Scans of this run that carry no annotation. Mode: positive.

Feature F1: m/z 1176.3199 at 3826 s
mz:672.5068; y:19
mz:776.8579; y:26
mz:781.0503; y:30
mz:823.9941; y:22
mz:825.8319; y:19
mz:862.5410; y:19
mz:1059.1119; y:20
mz:1088.2029; y:20
mz:1130.4680; y:24
mz:1158.1631; y:100

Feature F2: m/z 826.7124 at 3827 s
mz:184.0550; y:100
mz:642.6934; y:3
mz:686.6842; y:38
mz:767.6908; y:11
mz:768.7216; y:14
mz:769.6816; y:5
mz:783.7300; y:3
mz:784.6560; y:4
mz:809.7450; y:62
mz:810.8004; y:3

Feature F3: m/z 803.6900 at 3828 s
mz:183.9855; y:100
mz:184.9739; y:23
mz:185.9344; y:6
mz:661.6749; y:6
mz:662.6445; y:56
mz:744.5813; y:8
mz:759.5312; y:13
mz:760.5874; y:18
mz:784.7678; y:8
mz:785.7501; y:25

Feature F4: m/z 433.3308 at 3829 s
mz:85.1124; y:29
mz:127.0523; y:51
mz:141.1104; y:65
mz:275.1128; y:100
mz:289.0839; y:92
mz:293.1393; y:27
mz:307.1803; y:26
mz:320.9071; y:47
mz:322.9136; y:44
mz:415.3481; y:19

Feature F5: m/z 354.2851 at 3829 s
mz:103.0688; y:100
mz:119.1054; y:1
mz:175.0483; y:70
mz:175.8117; y:1
mz:267.0146; y:9
mz:335.2285; y:1
mz:336.3894; y:7
mz:337.2511; y:30

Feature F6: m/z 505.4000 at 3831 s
mz:281.1057; y:26
mz:282.0271; y:17
mz:283.0592; y:42
mz:417.2147; y:29
mz:445.2999; y:14
mz:447.2405; y:15
mz:459.5385; y:15
mz:460.3474; y:31
mz:487.5354; y:100
mz:488.3932; y:20

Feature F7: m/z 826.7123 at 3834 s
mz:183.9867; y:33
mz:544.5019; y:5
mz:641.5731; y:10
mz:646.7628; y:10
mz:685.6686; y:100
mz:765.7085; y:7
mz:766.6561; y:37
mz:767.6960; y:42
mz:783.6775; y:11
mz:808.7252; y:61

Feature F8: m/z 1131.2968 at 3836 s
mz:341.0754; y:68
mz:355.0152; y:92
mz:356.0976; y:79
mz:357.0869; y:48
mz:371.0758; y:95
mz:372.1354; y:100
mz:429.1093; y:72
mz:430.2160; y:51
mz:446.1444; y:71
mz:448.1222; y:53

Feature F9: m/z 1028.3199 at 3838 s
mz:163.0607; y:4
mz:207.0314; y:2
mz:223.0638; y:6
mz:237.0791; y:100
mz:238.0796; y:24
mz:239.0760; y:16
mz:299.0604; y:2
mz:311.0974; y:6
mz:312.1028; y:2
mz:313.0918; y:2

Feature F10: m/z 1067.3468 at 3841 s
mz:732.0569; y:15
mz:757.6302; y:57
mz:758.7971; y:30
mz:785.7625; y:32
mz:955.8939; y:27
mz:1005.8782; y:16
mz:1008.0966; y:33
mz:1011.7389; y:100
mz:1049.0452; y:66
mz:1050.1361; y:66

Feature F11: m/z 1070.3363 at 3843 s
mz:267.0719; y:33
mz:325.0378; y:16
mz:340.9839; y:57
mz:355.0766; y:74
mz:371.1533; y:100
mz:429.1749; y:58
mz:445.1599; y:65
mz:503.3191; y:39
mz:1052.1632; y:21
mz:1053.1208; y:34

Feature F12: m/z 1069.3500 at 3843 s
mz:417.4310; y:39
mz:966.6115; y:34
mz:969.1572; y:49
mz:982.1558; y:38
mz:1008.3020; y:33
mz:1009.2365; y:100
mz:1013.9332; y:33
mz:1033.2427; y:43
mz:1051.0222; y:58
mz:1051.9669; y:98

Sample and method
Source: Mus musculus
Acquired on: LTQ Orbitrap Velos
Study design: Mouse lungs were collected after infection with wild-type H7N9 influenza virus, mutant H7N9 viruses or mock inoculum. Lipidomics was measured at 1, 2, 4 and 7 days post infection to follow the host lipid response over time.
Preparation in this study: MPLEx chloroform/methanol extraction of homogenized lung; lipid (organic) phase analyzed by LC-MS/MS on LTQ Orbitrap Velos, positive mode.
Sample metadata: time: 4 days; method: lipidomics LC-MS/MS positive mode, LTQ Orbitrap Velos; material: lung
Dataset: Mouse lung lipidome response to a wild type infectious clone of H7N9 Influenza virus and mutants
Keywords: omics, lipidomics, H7N9
